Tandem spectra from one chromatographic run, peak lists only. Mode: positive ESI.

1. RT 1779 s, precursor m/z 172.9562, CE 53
|m/e|rel_int|
|---:|---:|
|54.7440|54|
|57.2812|62|
|63.5138|50|
|68.1436|55|
|71.0365|51|
|74.7600|53|
|83.8701|59|
|92.0041|100|
|106.1595|62|
|155.6753|59|

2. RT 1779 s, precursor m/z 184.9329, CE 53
|m/e|rel_int|
|---:|---:|
|58.1346|79|
|68.1878|77|
|70.6491|99|
|74.9355|80|
|134.9336|100|
|143.6337|91|
|150.2479|92|

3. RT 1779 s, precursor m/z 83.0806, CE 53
|m/e|rel_int|
|---:|---:|
|52.7369|74|
|67.8213|73|
|79.3249|100|

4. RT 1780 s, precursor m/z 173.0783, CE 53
|m/e|rel_int|
|---:|---:|
|75.0310|54|
|75.9782|46|
|92.0013|100|
|122.0874|48|
|144.9323|54|
|173.0789|81|

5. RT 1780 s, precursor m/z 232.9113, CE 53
|m/e|rel_int|
|---:|---:|
|82.0650|50|
|90.9031|78|
|92.0019|100|
|159.7984|61|
|168.9465|70|

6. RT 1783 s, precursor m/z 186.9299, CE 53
|m/e|rel_int|
|---:|---:|
|55.1666|70|
|58.1367|74|
|81.7672|91|
|149.5868|87|
|152.0620|83|
|165.1764|100|
|169.1544|96|

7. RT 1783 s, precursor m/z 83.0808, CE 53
|m/e|rel_int|
|---:|---:|
|55.0008|43|
|56.0498|50|
|74.0602|53|
|74.0966|100|

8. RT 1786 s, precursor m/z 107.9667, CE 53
|m/e|rel_int|
|---:|---:|
|67.0420|83|
|80.0875|75|
|92.0045|100|

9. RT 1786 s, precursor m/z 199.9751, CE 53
|m/e|rel_int|
|---:|---:|
|55.9548|48|
|92.0037|100|
|129.8373|56|
|165.0260|54|

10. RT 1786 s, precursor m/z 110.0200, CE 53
|m/e|rel_int|
|---:|---:|
|61.0132|82|
|68.9159|90|
|92.0016|100|

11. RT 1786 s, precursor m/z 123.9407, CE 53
|m/e|rel_int|
|---:|---:|
|52.1066|66|
|53.7686|61|
|55.7066|56|
|92.0039|100|

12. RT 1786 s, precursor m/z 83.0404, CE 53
|m/e|rel_int|
|---:|---:|
|52.7703|84|
|54.8032|78|
|56.3529|94|
|72.9806|85|
|74.0967|100|

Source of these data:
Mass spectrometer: Thermo Q Exactive Orbitrap
Run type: blank
Project: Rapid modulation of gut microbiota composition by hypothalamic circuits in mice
